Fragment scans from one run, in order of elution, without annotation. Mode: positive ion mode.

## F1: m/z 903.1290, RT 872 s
M/Z = 903.119 881.926 783.045 618.673 787.673 501.317 659.444 805.545 836.676 854.863
int = 100 7 6 6 5 4 4 4 4 4

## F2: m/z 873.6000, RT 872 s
M/Z = 873.599 772.568 790.168 70.925 489.363 846.584 215.145 845.603 259.171 579.929 590.876 760.575 818.855
int = 100 3 3 2 2 2 2 2 2 2 2 2 2

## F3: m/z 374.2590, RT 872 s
M/Z = 149.053 267.997 132.959 163.074
int = 100 65 62 53

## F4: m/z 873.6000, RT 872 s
M/Z = 873.598 865.518 823.874 863.826 323.274 419.843 502.743 504.306 846.606 599.555 855.589
int = 100 14 8 5 4 3 3 3 3 2 2

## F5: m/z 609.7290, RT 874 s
M/Z = 609.726 326.982 570.396 547.932 355.064 368.270 543.061 592.455 341.251 565.352 353.241 539.246 553.388
int = 100 24 20 16 10 10 10 10 9 9 8 8 8

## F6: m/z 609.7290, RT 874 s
M/Z = 386.183 228.138 147.123 460.384 585.997 504.524 573.480 553.367 355.055
int = 100 56 55 35 35 27 25 24 23

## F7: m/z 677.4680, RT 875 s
M/Z = 644.432 446.514 631.449 311.262 550.909 434.066 547.390 427.263 449.302 537.342 395.245 421.257 189.071 283.059 589.269
int = 100 97 88 82 82 71 71 62 62 62 59 56 53 53 53

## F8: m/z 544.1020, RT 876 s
M/Z = 121.106 286.062 120.086 517.290 64.981 289.144 462.884 231.063 421.029 527.400 533.743 234.189 503.380
int = 100 72 69 64 61 61 61 58 56 53 53 50 50

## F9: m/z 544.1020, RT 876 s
M/Z = 381.065 407.344 516.302 155.966 281.173 524.516 357.197 502.426
int = 100 84 65 62 62 57 49 49

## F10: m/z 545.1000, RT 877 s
M/Z = 475.328 426.293 377.197 167.105 428.043 500.342 290.198 499.456 157.953 251.133 386.737 399.315 439.323 180.153 375.674 379.336 488.316 504.262
int = 100 83 70 55 53 47 45 45 43 43 43 43 43 40 38 38 38 38

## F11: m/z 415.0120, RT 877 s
M/Z = 326.965 327.979 326.984 73.052 342.136 235.059 120.991 284.062 382.974 250.180 147.059 235.173 399.004 163.073 73.046 189.076 299.179 288.125 327.946
int = 100 38 15 14 13 8 8 8 7 7 6 6 6 6 6 6 5 5 5

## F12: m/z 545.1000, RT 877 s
M/Z = 254.224 329.040 118.074 165.171 315.011 375.332 463.194 334.168
int = 100 71 60 60 60 57 57 51

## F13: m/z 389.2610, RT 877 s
M/Z = 389.257 175.053 189.074 371.291 302.220 177.069 153.033 153.042 97.105 329.962 191.096 130.075 343.128 162.096 189.079 201.071 180.070 330.955
int = 100 70 63 50 40 34 32 32 29 29 27 26 26 24 24 23 22 22

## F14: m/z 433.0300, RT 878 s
M/Z = 326.967 327.967 415.045 415.031 416.052 73.046 416.034 400.993 328.978 73.052 328.955 326.988 281.156 392.262 405.785 270.856 173.019 400.980 405.257 175.152 259.240 373.144 329.967 341.019 74.043 133.012 147.050 290.824
int = 100 46 38 29 19 19 16 11 11 9 8 7 7 6 6 5 4 4 4 4 4 4 3 3 3 3 3 3

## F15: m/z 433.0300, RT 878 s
M/Z = 326.967 415.038 327.966 416.046 73.047 341.022 328.954 328.968 343.022 291.126 326.926 400.999 295.211 349.212 424.992 179.096 414.146 155.070 251.171 418.029 147.004 326.989 338.004 402.975
int = 100 58 33 26 16 14 10 9 8 7 6 5 5 5 4 4 4 3 3 3 3 3 3 3

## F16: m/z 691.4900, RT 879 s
M/Z = 608.427 289.135 449.288 169.047 435.271 508.914 519.191 549.887 484.879 64.977 686.960 436.291 572.807
int = 100 72 72 44 41 39 39 39 37 35 35 33 33

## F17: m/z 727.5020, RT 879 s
M/Z = 727.509 262.179 375.299 686.418 374.301 667.403 262.224 428.910 262.169 646.962 414.998 576.326 141.054 194.116 374.316 535.202 544.611 645.947 667.574 721.663
int = 100 13 8 8 7 6 5 5 5 4 4 4 4 4 4 4 4 4 4 4

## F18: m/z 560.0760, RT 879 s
M/Z = 519.259 532.281 201.942 296.127 234.157 290.080 242.909 554.300 543.450
int = 100 96 62 47 43 43 40 40 38

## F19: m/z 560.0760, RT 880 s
M/Z = 452.102 223.871 184.175 437.803 512.380
int = 100 79 75 75 75

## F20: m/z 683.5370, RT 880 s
M/Z = 302.715 401.350 558.893 429.093 637.384 479.201 410.173 538.229
int = 100 94 69 61 58 56 50 50

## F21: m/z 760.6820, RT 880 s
M/Z = 760.677 371.112 506.136 575.448 355.079 670.373 505.112 281.062 343.019 222.092 355.091 237.136 267.998 721.662 356.946 455.304 355.062 441.278 662.451 283.053 429.092 308.031 430.086 639.164 221.082 357.068 432.109 441.255
int = 100 24 20 19 14 12 11 10 10 10 8 7 7 7 7 7 7 7 7 6 6 6 6 6 6 6 6 6

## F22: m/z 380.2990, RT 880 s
M/Z = 73.048 293.142 280.214 94.074 353.086 219.106 341.030 101.071
int = 100 98 72 63 60 56 51 44

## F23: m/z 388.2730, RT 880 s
M/Z = 189.076 175.055 287.153 177.071 79.055 370.182 245.142 275.165
int = 100 86 67 64 55 52 48 43

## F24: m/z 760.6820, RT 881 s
M/Z = 760.687 431.094 641.341 430.101 585.249 678.398 391.220 281.062 446.224 371.104 727.495 283.047 478.732 345.023 505.110 330.235 281.047 523.480 562.855 295.095 344.017 720.884 415.049 432.099 505.095 548.332
int = 100 13 9 7 7 7 6 6 5 5 5 5 5 4 4 4 4 4 4 3 3 3 3 3 3 3

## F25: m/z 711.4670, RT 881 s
M/Z = 582.037 653.980 671.467 676.662 611.234 308.867 114.890 541.904 603.366 693.442
int = 100 88 51 51 49 45 43 39 39 39

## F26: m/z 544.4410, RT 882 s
M/Z = 87.046 374.228 109.102 375.223 376.198 519.334 184.983 148.119 187.068
int = 100 74 68 68 62 62 56 53 53

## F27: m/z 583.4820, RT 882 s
M/Z = 133.083 261.152 75.099 177.114 537.531 563.017 556.355 121.098 107.965 262.068 273.112
int = 100 68 66 63 63 63 55 53 47 47 47

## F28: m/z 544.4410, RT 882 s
M/Z = 471.265 523.917 527.203 89.062 283.159 526.742 411.233 473.342 484.376 94.081 363.156 504.369
int = 100 100 93 90 81 77 68 68 68 65 61 58

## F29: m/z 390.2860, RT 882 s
M/Z = 207.071 175.062 290.078 237.089 349.113 176.060
int = 100 56 53 49 47 44

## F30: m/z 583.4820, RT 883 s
M/Z = 371.223 282.291 379.969 305.165 282.280 542.958 315.177 299.313 177.100 302.252 543.452 538.538 543.276 543.539 107.965 226.950 239.149 443.340 565.423
int = 100 60 45 41 35 35 34 32 31 30 30 28 28 27 25 25 25 25 25

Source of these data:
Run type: blank
Project: CoverCrop RootExudates LCMS/MS DDA
Keywords: cover crops
